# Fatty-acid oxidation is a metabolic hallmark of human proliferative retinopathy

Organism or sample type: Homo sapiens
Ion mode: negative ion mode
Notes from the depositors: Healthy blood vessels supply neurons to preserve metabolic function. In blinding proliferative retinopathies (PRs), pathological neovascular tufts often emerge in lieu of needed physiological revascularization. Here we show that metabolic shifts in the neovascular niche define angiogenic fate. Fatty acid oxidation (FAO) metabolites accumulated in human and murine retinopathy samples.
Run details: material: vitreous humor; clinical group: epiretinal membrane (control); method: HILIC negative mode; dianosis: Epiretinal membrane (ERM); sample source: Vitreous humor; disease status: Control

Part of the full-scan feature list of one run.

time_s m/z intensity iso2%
278 321.197 2.0e5 -
278 85.027 1.6e5 -
278 286.105 3.5e5 -
278 432.265 2.5e5 -
278 257.070 1.5e6 -
278 225.080 5.6e5 -
278 489.323 1.9e5 -
278 464.310 1.7e5 -
278 273.241 1.6e5 -
279 406.250 3.5e5 -
279 267.091 3.0e5 -
279 494.320 2.5e5 -
279 304.170 1.9e5 -
279 177.047 4.6e5 -
280 156.013 1.1e6 -
280 535.328 1.7e5 -
280 382.249 1.5e5 -
280 261.127 1.8e5 -
281 220.065 3.9e5 -
281 121.030 3.2e5 -
281 334.144 2.6e5 -
281 513.330 1.9e5 -
281 177.040 1.9e6 -
281 306.149 2.1e5 -
281 119.017 1.4e6 -
281 211.064 1.1e6 -
281 467.302 8.2e5 -
281 157.033 2.7e5 -
281 202.054 2.3e5 -
281 519.333 2.1e5 -
281 488.288 2.1e5 -
281 478.271 2.0e5 -
281 383.121 1.7e5 -
281 201.026 7.2e5 -
281 175.037 3.8e5 -
281 272.089 3.0e5 -
281 218.006 1.8e5 -
281 438.276 1.5e5 -
282 291.102 2.7e5 -
282 155.002 1.3e6 -
282 71.014 1.9e5 -
283 194.057 8.3e5 -
283 205.054 3.4e5 -
283 416.270 4.8e5 -
283 142.998 1.9e5 -
283 141.012 1.1e6 -
283 129.056 9.5e5 -
283 209.066 7.9e5 -
283 450.276 2.9e5 -
283 235.064 2.1e5 -
283 207.059 1.8e5 -
283 208.069 1.0e6 -
283 115.004 1.0e6 -
283 253.075 7.7e5 -
283 194.053 7.5e5 -
284 116.027 2.1e5 -
284 115.040 6.4e5 -
284 212.085 3.5e5 -
284 211.010 3.1e5 -
284 267.036 2.7e5 -
284 207.080 1.6e5 -
284 200.989 9.8e5 -
284 233.046 2.1e5 -
285 87.009 1.2e6 -
285 76.970 7.9e5 -
285 253.021 1.1e6 -
285 196.994 6.2e5 -
285 187.973 5.3e5 -
285 71.014 4.2e5 -
285 514.303 2.4e5 -
285 141.029 1.7e5 -
286 129.019 1.1e6 -
286 129.056 1.0e6 -
286 168.963 6.1e5 -
286 301.096 3.0e5 -
286 351.094 2.4e5 -
286 90.986 2.0e5 -
286 365.110 2.0e5 -
286 108.996 1.4e6 -
286 285.047 1.4e6 -
286 122.022 2.9e5 -
286 116.037 1.8e5 -
286 174.962 1.8e5 -
286 76.970 1.1e6 -
286 163.025 3.1e5 -
286 249.038 2.7e5 -
286 155.947 2.6e5 -
286 246.940 2.1e5 -
286 234.025 2.0e5 -
286 119.035 1.9e5 -
286 199.171 1.7e5 -
286 111.020 1.7e5 -
286 117.019 1.6e5 -
286 232.925 6.9e5 -
286 232.979 4.1e5 -
286 174.041 4.0e5 -
287 113.022 1.5e6 -
287 175.016 9.8e5 -
287 191.020 8.9e5 -
287 71.014 7.5e5 -
287 105.019 3.3e5 -
287 103.004 2.6e5 -
287 181.010 1.3e6 -
287 156.997 1.1e6 -
287 99.971 4.2e5 -
287 158.993 2.6e5 -
287 78.966 6.9e5 -
287 178.945 6.1e5 -
287 246.981 4.4e5 -
287 188.969 1.9e6 -
287 175.953 6.5e5 -
287 255.016 5.5e5 -
287 110.992 5.3e5 -
287 97.976 4.7e5 -
287 177.949 3.1e5 -
287 100.969 2.9e5 -
287 198.990 2.6e5 -
287 328.985 2.1e5 -
287 234.921 1.7e5 -
288 287.043 6.6e5 -
288 156.943 6.0e5 -
288 190.965 5.1e5 -
288 204.971 2.3e5 -
288 214.079 1.7e5 -
288 222.998 2.6e5 -
288 183.188 1.5e5 -
288 175.017 1.4e6 -
288 176.984 7.0e5 -
288 212.065 3.6e5 -
288 189.969 2.1e5 -
288 132.996 2.0e5 -
289 254.961 4.2e5 -
289 301.096 2.1e5 -
289 146.898 1.7e5 -
289 85.029 4.5e5 -
289 272.089 1.8e5 -
289 495.304 1.6e5 -
290 390.255 3.2e5 -
290 83.014 2.2e5 -
290 351.094 2.2e5 -
290 364.239 2.1e5 -
290 469.029 1.9e5 -
290 459.312 1.8e5 -
290 213.075 3.0e5 -
290 220.065 2.8e5 -
290 211.010 2.2e5 -
290 209.073 2.0e5 -
290 141.011 9.9e5 -
290 169.018 3.2e5 -
290 416.270 2.9e5 -
290 267.091 2.8e5 -
290 449.291 2.7e5 -
290 497.313 2.1e5 -
290 309.083 2.0e5 -
290 287.098 1.7e5 -
290 291.102 1.6e5 -
291 108.996 1.4e6 -
291 433.297 1.2e6 -
291 119.017 1.2e6 -
291 208.069 7.5e5 -
291 200.989 7.3e5 -
291 257.070 5.2e5 -
291 493.318 4.0e5 -
291 525.344 3.3e5 -
291 299.117 3.0e5 -
291 192.070 2.8e5 -
291 299.063 2.2e5 -
291 205.054 2.2e5 -
291 581.371 2.0e5 -
291 277.028 1.6e5 -
291 141.011 7.4e5 -
291 175.012 4.6e5 -
291 175.060 3.4e5 -
291 291.008 2.7e5 -
291 365.223 2.4e5 -
291 174.060 1.7e5 -
291 467.302 1.7e5 -
292 141.020 1.5e6 -
292 83.014 2.9e5 -
292 286.105 2.7e5 -
292 609.331 2.4e5 -
292 233.030 2.7e5 -
292 174.017 1.1e6 -
292 212.067 2.9e5 -
293 129.019 1.9e6 -
293 142.999 1.1e6 -
293 102.020 9.6e5 -
293 235.064 1.6e5 -
293 147.030 7.0e5 -
293 212.065 3.6e5 -
293 213.074 2.2e5 -
293 205.036 6.2e5 -
293 112.988 1.0e6 -
293 158.912 5.5e5 -
293 215.074 3.1e5 -
293 214.082 2.5e5 -
294 383.102 3.3e5 -
294 443.016 2.6e5 -
294 160.912 6.4e5 -
294 83.014 3.6e5 -
294 113.024 1.4e6 -
294 130.023 1.7e5 -
294 361.013 1.2e6 -
294 175.004 5.1e5 -
294 267.018 2.0e5 -
295 99.009 1.8e6 -
295 142.999 1.3e6 -
295 111.009 7.5e5 -
295 376.987 2.4e5 -
296 234.992 6.3e5 -
296 85.029 9.4e5 -
296 141.024 2.7e5 -
296 477.024 3.3e5 -
296 243.012 2.7e5 -
297 258.031 3.9e5 -
297 72.993 3.1e5 -
297 73.029 4.5e5 -
297 253.002 1.1e6 -
297 197.007 8.9e5 -
297 279.010 5.7e5 -
298 113.024 1.8e6 -
298 101.024 9.5e5 -
298 395.021 7.6e5 -
298 339.031 6.2e5 -
298 157.014 2.3e5 -
298 83.014 4.2e5 -
298 117.008 4.5e5 -
298 141.025 2.5e5 -
298 486.316 2.5e5 -
299 156.991 1.7e6 -
299 131.035 2.9e5 -
299 112.988 8.3e5 -
299 101.024 8.0e5 -
299 376.987 2.2e5 -
300 369.086 1.0e6 -
300 214.081 2.6e5 -
300 609.331 2.5e5 -
300 145.098 1.6e5 -
300 141.011 5.9e5 -
300 121.030 3.0e5 -
301 118.015 1.6e5 -
301 72.993 2.1e5 -
301 85.029 4.7e5 -
302 191.039 1.7e5 -
302 212.064 3.8e5 -
302 83.014 2.3e5 -
302 291.008 1.6e5 -
302 175.010 2.8e5 -
302 130.087 2.2e5 -
303 212.085 3.0e5 -
303 287.098 1.6e5 -
303 163.113 1.5e5 -
303 85.029 4.5e5 -
303 224.023 2.0e5 -
303 175.060 3.4e5 -
303 320.997 1.6e5 -
303 299.006 2.1e5 -
304 141.011 6.6e5 -
304 257.070 4.5e5 -
304 299.117 3.2e5 -
304 345.015 2.4e5 -
304 205.054 3.0e5 -
304 306.027 1.7e5 -
304 83.014 1.7e5 -
304 119.017 1.2e6 -
304 175.036 2.1e5 -
305 257.046 3.2e5 -
305 222.999 2.2e5 -
305 208.069 7.5e5 -
305 175.051 3.9e5 -
305 175.049 3.0e5 -
305 122.022 2.0e5 -
305 263.107 1.6e5 -
305 272.089 1.6e5 -
305 200.989 7.4e5 -
305 141.012 6.9e5 -
305 263.013 3.2e5 -
305 175.060 2.4e5 -
305 299.063 2.3e5 -
306 130.087 2.6e5 -
306 211.010 2.3e5 -
306 202.054 1.8e5 -
306 123.012 1.7e5 -
306 196.994 8.4e5 -
306 143.022 7.1e5 -
306 253.075 5.7e5 -
306 537.344 3.9e5 -
306 267.036 2.9e5 -
306 85.029 2.6e5 -
306 157.033 2.5e5 -
306 209.073 2.1e5 -
306 495.304 1.9e5 -
306 209.066 7.9e5 -
306 90.986 2.1e5 -
306 383.120 2.1e5 -
306 132.012 1.8e5 -
307 225.080 5.2e5 -
307 192.070 3.0e5 -
307 365.110 2.2e5 -
307 391.238 1.6e5 -
307 285.047 1.6e6 -
307 119.017 1.3e6 -
307 181.010 8.2e5 -
307 301.096 2.6e5 -
307 187.973 6.6e5 -
307 174.059 2.3e5 -
307 539.323 2.1e5 -
307 120.415 1.5e5 -
308 113.022 1.1e6 -
308 156.013 1.1e6 -
308 194.053 5.7e5 -
308 116.007 2.3e5 -
308 309.083 1.9e5 -
308 235.064 1.7e5 -
308 129.056 8.7e5 -
308 117.001 3.3e5 -
308 83.036 1.6e5 -
308 98.972 1.8e6 -
308 115.040 6.1e5 -
308 116.072 2.9e5 -
308 286.105 2.8e5 -
308 250.108 2.1e5 -
308 246.995 1.7e5 -
308 103.040 1.7e5 -
308 211.065 8.2e5 -
308 168.963 7.6e5 -
308 220.065 3.3e5 -
308 351.094 3.0e5 -
308 267.091 2.8e5 -
308 246.981 2.3e5 -
308 85.029 2.0e5 -
309 254.020 1.9e5 -
309 227.076 1.7e5 -
309 141.031 1.5e5 -
309 108.996 1.5e6 -
309 141.012 6.0e5 -
309 174.041 3.8e5 -
309 212.065 3.7e5 -
309 85.029 2.0e5 -
309 165.041 2.9e5 -
310 195.050 1.2e6 -
310 135.030 9.7e5 -
310 129.056 8.9e5 -
310 525.344 2.5e5 -
310 286.050 1.6e5 -
311 249.038 2.5e5 -
311 156.013 1.1e6 -
311 163.025 3.1e5 -
311 286.046 1.9e5 -
311 255.016 5.7e5 -
311 71.014 4.4e5 -
311 198.990 2.3e5 -
312 129.019 6.5e5 -
312 515.304 1.9e5 -
312 90.028 1.9e5 -
312 108.996 1.5e6 -
312 188.970 1.4e6 -
312 76.970 1.2e6 -
312 142.999 7.7e5 -
313 129.056 9.1e5 -
313 494.302 5.1e5 -
313 78.966 4.4e5 -
313 99.971 2.0e5 -
313 272.089 1.8e5 -
313 135.030 1.0e6 -
313 287.043 6.0e5 -
313 175.953 5.2e5 -
313 71.014 3.0e5 -
313 156.997 8.7e5 -
313 291.102 2.1e5 -
313 174.013 7.0e5 -
313 156.944 4.1e5 -
313 97.976 3.1e5 -
314 177.047 4.3e5 -
314 110.992 3.6e5 -
314 190.965 2.2e5 -
314 103.004 2.2e5 -
314 141.011 5.1e5 -
314 141.026 2.2e5 -
314 177.949 1.7e5 -
314 189.969 1.7e5 -
314 115.040 5.4e5 -
314 271.031 1.6e5 -
314 176.949 1.5e6 -
314 129.019 5.2e5 -
315 119.017 9.2e5 -
315 71.014 3.4e5 -
315 119.035 2.1e5 -
315 132.030 1.9e5 -
316 108.996 1.5e6 -
316 76.970 1.3e6 -
316 113.022 1.0e6 -
316 274.060 3.3e5 -
316 154.999 2.0e5 -
317 85.029 1.5e5 -
317 71.014 3.0e5 -
317 141.012 5.2e5 -
317 141.012 4.5e5 -
318 135.030 9.4e5 -
318 175.035 3.1e5 -
